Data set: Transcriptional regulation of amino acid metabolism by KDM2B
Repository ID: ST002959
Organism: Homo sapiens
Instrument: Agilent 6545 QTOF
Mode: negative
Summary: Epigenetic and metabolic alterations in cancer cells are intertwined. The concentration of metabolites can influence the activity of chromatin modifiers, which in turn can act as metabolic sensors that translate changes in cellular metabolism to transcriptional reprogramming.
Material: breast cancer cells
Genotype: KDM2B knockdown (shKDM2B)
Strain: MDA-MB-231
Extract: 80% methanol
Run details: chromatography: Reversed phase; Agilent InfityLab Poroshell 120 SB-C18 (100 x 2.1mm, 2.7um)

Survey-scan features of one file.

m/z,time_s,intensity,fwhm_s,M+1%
146.0111,922,3.3e4,7,-
409.1089,923,6.0e4,4,-
495.0076,923,4.1e4,17,-
535.0209,923,3.5e4,5,-
498.2909,924,4.7e4,4,29
545.0057,924,4.2e4,6,-
511.0209,924,4.2e4,5,-
625.0102,924,3.9e4,21,-
471.0083,924,3.8e4,14,-
466.9956,924,3.8e4,3,-
729.0178,924,3.4e4,7,-
459.0093,924,3.4e4,6,-
679.0611,924,3.4e4,6,-
192.9283,924,1.2e5,578,-
463.0218,924,3.3e4,9,-
253.0104,925,3.4e4,29,-
713.0230,926,3.7e4,19,-
761.0261,926,3.7e4,10,-
418.9966,926,3.5e4,3,-
146.0305,926,3.4e4,5,-
341.1791,927,2.1e5,5,20
563.0144,927,4.3e4,14,-
448.3073,928,1.8e5,4,34
807.0463,928,4.3e4,12,-
547.0206,928,4.7e4,21,-
416.9999,928,4.3e4,43,-
435.0085,928,3.9e4,8,-
507.0073,928,3.8e4,19,-
497.0062,928,3.5e4,5,-
501.0000,928,3.5e4,8,-
729.0539,928,3.3e4,6,-
267.1602,929,6.3e4,5,-
287.2233,929,4.5e4,5,-
415.0211,929,4.3e4,32,-
529.0111,929,3.3e4,16,-
589.0111,929,3.2e4,16,-
525.0177,930,4.4e4,35,-
815.0339,930,3.9e4,41,-
545.0061,930,3.5e4,6,-
540.9914,930,3.9e4,8,-
467.0147,930,3.6e4,8,-
262.1818,931,5.0e4,4,-
251.9689,931,4.0e4,123,-
547.0025,931,3.9e4,8,-
595.0408,931,3.4e4,7,-
457.0109,931,3.4e4,12,-
445.0115,931,3.3e4,36,-
527.0144,931,3.3e4,14,-
305.1870,931,1.6e5,4,18
255.2330,931,6.3e4,18,-
731.0127,931,3.9e4,9,-
413.0253,931,3.4e4,13,-
441.0983,932,1.9e5,5,28
453.2869,932,1.7e5,4,27
407.2811,932,6.7e4,4,-
273.1272,932,3.7e4,11,-
253.0104,932,3.5e4,3,-
359.2442,932,3.4e4,7,-
453.0992,933,7.8e4,4,37
582.3432,933,7.6e4,6,27
146.0111,933,4.1e4,8,-
215.1649,934,4.9e4,5,-
463.0226,934,4.2e4,56,-
611.0149,934,3.6e4,5,-
548.9985,934,3.5e4,9,-
256.1920,934,3.3e4,4,-
451.0025,935,4.6e4,20,-
609.0187,935,3.3e4,20,-
581.0249,935,3.3e4,11,-
385.0115,935,3.3e4,7,-
563.0137,935,3.8e4,12,35
403.0211,935,3.7e4,10,-
775.0413,935,3.6e4,21,-
495.0282,936,3.5e4,10,-
293.1796,936,6.5e4,4,-
553.0125,936,3.4e4,18,-
797.0443,937,3.8e4,9,-
857.0436,937,3.4e4,20,-
409.0941,938,5.2e4,3,-
467.0147,938,4.0e4,11,-
471.0080,938,3.6e4,14,-
613.0098,938,3.3e4,4,-
371.0149,939,3.6e4,34,-
283.1374,939,3.3e4,13,-
315.2543,939,1.3e5,5,23
129.0200,940,4.2e4,5,-
341.1641,941,2.9e5,4,18
234.1862,941,6.1e4,4,-
285.2071,941,5.3e4,6,-
793.0318,941,4.2e4,12,-
533.0055,941,3.8e4,18,-
368.1826,941,3.7e4,4,-
413.0049,941,3.4e4,12,-
313.2392,942,1.3e5,6,23
615.0085,942,3.5e4,7,-
865.0279,942,3.2e4,3,-
287.2233,943,2.8e5,7,16
301.2023,943,3.2e4,4,-
250.0570,944,1.8e5,158,-
160.9754,944,5.1e4,69,-
661.0323,944,3.3e4,8,-
273.1272,946,3.9e4,6,-
583.0412,946,3.5e4,10,-
829.0490,946,3.3e4,24,-
257.2122,946,7.5e4,5,19
311.2233,947,5.3e4,6,-
565.0118,947,3.7e4,8,-
363.0722,947,3.4e4,7,-
459.0647,948,1.5e5,4,34
229.1810,949,2.4e5,4,16
783.0263,949,3.8e4,41,-
347.0530,949,3.5e4,10,-
325.1484,949,4.0e4,5,-
451.0381,951,4.2e4,32,-
235.1701,952,1.9e5,4,-
470.0878,952,1.7e5,4,22
348.1846,952,4.3e4,3,-
349.1800,952,4.0e4,4,-
291.1602,952,2.6e5,7,-
769.0105,952,3.2e4,31,-
343.2129,953,4.4e4,6,-
351.0477,953,4.3e4,4,-
292.1640,954,5.2e4,6,-
545.0240,955,3.7e4,21,-
363.0722,955,3.7e4,5,-
241.1811,956,7.4e4,5,-
348.0599,958,4.3e4,153,-
170.8698,958,3.7e4,28,-
315.2538,959,2.4e5,5,21
403.0016,959,3.8e4,4,-
329.2338,959,5.9e4,11,-
327.2176,960,6.3e4,4,-
129.0545,962,5.2e4,4,-
291.1600,963,2.7e5,6,20
206.0167,963,8.8e4,5,-
371.1723,963,4.4e4,5,-
847.0400,963,3.8e4,50,-
413.0250,963,3.7e4,28,-
333.1353,964,1.1e5,4,-
545.1251,964,3.4e4,6,-
307.1586,965,1.5e5,6,-
403.0018,965,3.4e4,7,-
206.0498,966,1.0e5,20,-
311.2233,966,6.2e4,7,28
439.1191,967,2.1e5,5,30
291.0073,967,1.4e5,4,-
795.0264,967,3.3e4,9,-
713.0248,968,3.4e4,18,-
355.1953,968,4.6e4,6,-
247.0585,969,2.1e5,6,-
129.0198,969,4.5e4,7,-
317.1869,970,1.2e5,4,17
419.0324,970,4.2e4,41,-
374.9899,970,3.4e4,17,-
381.1132,971,4.6e4,2,-
371.2437,972,6.8e4,4,36
379.2163,972,5.9e4,7,-
229.1808,972,5.1e4,5,-
467.1146,972,4.4e4,4,-
451.0024,972,5.0e4,20,-
481.0128,972,3.9e4,111,-
409.1093,972,3.5e4,4,-
415.3188,973,3.2e5,5,25
129.0545,973,4.5e4,6,-
146.0303,974,4.3e4,25,-
343.2490,974,3.5e4,12,-
287.2232,974,1.5e5,6,17
385.0112,974,4.0e4,37,-
427.0984,975,1.8e5,4,33
207.0459,975,1.1e5,282,-
473.1043,975,6.1e4,4,-
291.0075,975,1.3e5,6,-
273.1274,975,4.2e4,4,-
435.0079,976,3.8e4,168,-
345.0615,976,5.5e4,197,-
160.9754,976,4.8e4,14,-
247.0585,977,2.2e5,6,-
384.9935,978,3.7e4,9,-
417.0005,978,3.7e4,21,-
269.2126,979,2.0e5,4,19
129.0199,980,4.9e4,8,-
277.1920,980,3.7e4,17,-
512.2996,980,1.1e5,5,25
206.0167,980,9.5e4,6,-
397.1387,980,9.5e4,7,22
517.1289,980,5.7e4,8,35
365.1410,980,3.5e4,6,-
479.0335,980,3.3e4,32,-
163.0387,981,9.2e4,147,-
363.0722,981,4.0e4,51,-
305.1757,983,5.9e4,5,-
418.9962,984,3.9e4,7,-
291.0658,985,1.6e5,20,-
545.0253,986,3.6e4,11,-
271.2278,987,2.4e5,4,-
413.0247,988,3.6e4,37,-
311.2233,989,1.3e5,3,21
137.0232,989,3.8e4,9,-
305.1870,989,5.4e4,112,-
371.0148,989,4.0e4,50,-
451.0374,989,3.9e4,6,-
403.0209,989,3.8e4,10,-
315.2178,990,4.0e4,3,-
255.1963,991,9.2e4,4,-
483.1086,991,8.4e4,4,24
283.2277,991,4.1e4,6,-
299.2227,992,1.9e5,4,25
247.0280,993,2.3e5,236,-
416.3386,993,3.8e4,4,-
437.2916,993,4.7e4,4,-
279.1636,994,7.0e4,8,-
315.0280,994,3.6e4,32,-
451.0025,995,3.9e4,9,-
292.0491,995,3.6e4,6,-
343.2129,995,3.3e4,4,-
271.2277,995,2.8e5,4,18
512.2997,995,1.0e5,4,19
160.9753,995,4.5e4,14,-
129.0545,996,4.4e4,10,-
403.0209,996,3.4e4,5,-
102.9553,997,8.5e4,7,-
146.0303,997,4.5e4,27,-
503.1311,998,5.9e4,5,33
201.0219,999,4.9e4,106,-
206.0164,999,1.1e5,29,-
161.0232,1000,4.5e4,6,-
371.2437,1000,4.0e4,6,-
288.0342,1000,5.2e4,3,-
538.3156,1001,8.3e4,9,-
297.2442,1001,8.1e4,2,-
257.1759,1001,6.5e4,4,18
588.2976,1001,6.4e4,6,32
115.9193,1001,3.8e4,46,-
395.0141,1003,3.4e4,39,-
243.1963,1004,1.4e5,4,16
609.5574,1004,6.0e4,44,-
136.9902,1005,1.1e5,4,-
291.0658,1005,1.7e5,16,-
271.2276,1006,2.9e5,4,17
315.2536,1007,1.9e5,6,21
285.2436,1007,6.7e4,5,-
288.0770,1007,5.5e4,12,-
160.9753,1007,4.3e4,9,-
129.0197,1008,4.7e4,7,-
321.1744,1009,8.5e4,6,15
537.3885,1009,3.6e4,12,-
449.0059,1009,3.5e4,26,-
277.1920,1010,3.5e4,103,-
479.0334,1011,3.3e4,6,-
416.3386,1012,4.9e4,4,-
632.3604,1013,4.0e4,6,-
445.0118,1013,3.5e4,6,-
102.9474,1013,9.7e4,56,-
538.3157,1014,6.7e4,7,30
161.0231,1015,4.6e4,8,-
315.0279,1015,3.5e4,18,-
413.0248,1015,3.5e4,11,-
136.9085,1018,4.4e4,64,-
343.2491,1018,4.4e4,9,-
500.2786,1019,3.2e5,4,30
162.8380,1019,2.8e5,168,-
313.2385,1019,2.2e5,3,22
164.8350,1019,9.6e4,140,-
423.3266,1019,4.0e4,7,-
292.0492,1019,3.5e4,21,-
429.0363,1019,3.4e4,14,-
588.3309,1020,7.7e4,5,38
321.2106,1020,3.6e4,6,-
564.3314,1021,5.0e4,4,40
417.1937,1021,3.9e4,8,-
497.0245,1021,3.9e4,69,-
337.1993,1021,3.4e4,3,-
379.1568,1021,8.3e4,16,-
397.2270,1023,2.2e5,6,21
449.0060,1024,3.6e4,21,-
397.0299,1024,3.5e4,24,-
161.0232,1026,4.5e4,8,-
315.2535,1028,1.2e5,7,24
403.0019,1028,3.3e4,13,-
128.9956,1028,4.9e4,7,-
500.2777,1028,3.6e4,4,-
439.0018,1028,3.4e4,36,-
411.0087,1029,4.0e4,136,-
441.2524,1030,8.2e4,5,31
288.0347,1030,4.9e4,4,-
363.0723,1030,3.7e4,6,-
443.3497,1030,1.2e5,4,31
421.2275,1030,1.1e5,6,27
479.0335,1030,3.4e4,21,-
160.9753,1032,4.4e4,5,-
429.0360,1032,3.7e4,14,-
292.0314,1032,3.4e4,9,-
257.2122,1033,1.9e5,4,23
283.2279,1033,3.4e4,4,-
291.0073,1033,1.7e5,28,-
465.2892,1033,1.4e5,5,35
467.0146,1033,3.7e4,59,-
377.2731,1033,3.5e4,31,-
424.3798,1034,3.5e4,4,-
485.2787,1037,4.2e4,5,27
451.0026,1037,4.2e4,17,-
323.1902,1037,1.2e5,6,21
467.3046,1038,7.1e4,5,36
128.9955,1038,4.7e4,12,-
613.3641,1038,3.5e4,25,-
540.3324,1038,2.6e5,5,29
201.0219,1041,4.4e4,30,-
383.3171,1041,4.3e4,5,-
317.2338,1041,7.1e4,4,25
417.0006,1041,4.0e4,56,-
339.2151,1042,8.4e4,4,-
423.2789,1042,3.3e4,8,-
327.2539,1042,9.9e4,4,-
349.0125,1042,4.6e4,20,-
363.0283,1042,3.7e4,21,-
403.0020,1042,3.6e4,11,-
257.0058,1043,3.9e4,67,-
429.2856,1044,3.3e4,5,-
397.0105,1045,3.6e4,6,-
474.2854,1046,1.3e5,14,17
363.0719,1046,3.7e4,4,-
297.2434,1047,2.1e5,4,22
343.2492,1047,4.2e4,4,-
283.0005,1047,3.6e4,30,-
111.0186,1047,3.4e4,7,-
452.2792,1047,5.8e4,4,33
451.0383,1047,5.5e4,12,-
228.9898,1047,4.7e4,106,-
160.9753,1047,4.3e4,16,-
361.1668,1047,3.8e4,6,-
522.2842,1048,9.6e4,4,27
467.0146,1048,4.1e4,81,-
478.2947,1048,1.6e5,4,25
299.2595,1048,1.6e5,4,27
283.2278,1048,9.1e4,4,-
451.3069,1048,5.4e4,4,-
461.0060,1050,3.3e4,6,-
377.2731,1051,3.4e4,43,-
395.0138,1051,3.3e4,19,-
566.3457,1052,2.6e5,5,38
349.0558,1052,5.5e4,10,-
128.9956,1052,5.4e4,8,-
335.1896,1052,4.2e4,7,-
283.0216,1053,3.5e4,7,-
417.0171,1053,3.7e4,11,-
367.2162,1054,8.0e4,6,18
207.0458,1055,7.5e4,10,-
160.9753,1055,4.1e4,3,-
503.0153,1055,3.3e4,55,-
528.3107,1056,7.3e4,4,30
285.2071,1057,1.3e5,4,16
312.2545,1057,6.5e4,4,-
433.3342,1057,5.4e4,8,34
403.0018,1057,4.4e4,20,-
437.2914,1057,3.4e4,4,-
403.0212,1058,4.0e4,9,-
299.2594,1058,1.9e5,4,21
343.2490,1058,4.3e4,11,-
339.2148,1058,3.4e4,2,-
297.2435,1059,2.7e5,4,22
478.2945,1059,7.2e4,5,34
115.9193,1059,3.6e4,32,-
363.0082,1063,3.9e4,4,-
445.0318,1063,3.4e4,11,-
431.2085,1063,3.4e4,12,-
393.1717,1063,6.4e4,13,-
331.0224,1063,4.5e4,8,-
451.0382,1064,4.7e4,16,-
331.0464,1064,4.1e4,9,-
201.0220,1064,3.7e4,11,-
565.0122,1064,3.4e4,13,-
566.3457,1065,1.6e5,5,34
418.3443,1065,4.6e4,59,-
341.2703,1065,1.0e5,4,20
495.3184,1066,4.9e4,74,-
429.0361,1066,3.8e4,17,-
411.2428,1066,3.7e4,6,45
229.8817,1066,3.4e4,44,-
160.8408,1066,2.9e5,183,-
397.0299,1066,4.2e4,22,-
571.4971,1067,8.3e4,15,-
161.0232,1067,4.7e4,16,-
283.0004,1067,4.1e4,32,-
419.0324,1068,6.3e4,77,-
613.4293,1068,5.5e4,17,-
308.0429,1068,4.5e4,37,-
501.0367,1069,4.4e4,107,-
533.0423,1069,3.6e4,23,-
351.0088,1070,8.7e4,159,-
419.3012,1070,5.1e4,5,-
499.0212,1070,3.6e4,66,-
347.0339,1070,3.3e4,6,-
197.8071,1071,1.7e5,92,-
195.8100,1071,1.5e5,92,-
102.9553,1071,1.3e5,89,-
199.8043,1071,9.1e4,48,-
551.4032,1071,5.7e4,52,-
417.0002,1071,4.6e4,7,-
579.0293,1071,4.6e4,14,-
200.9972,1071,4.1e4,13,-
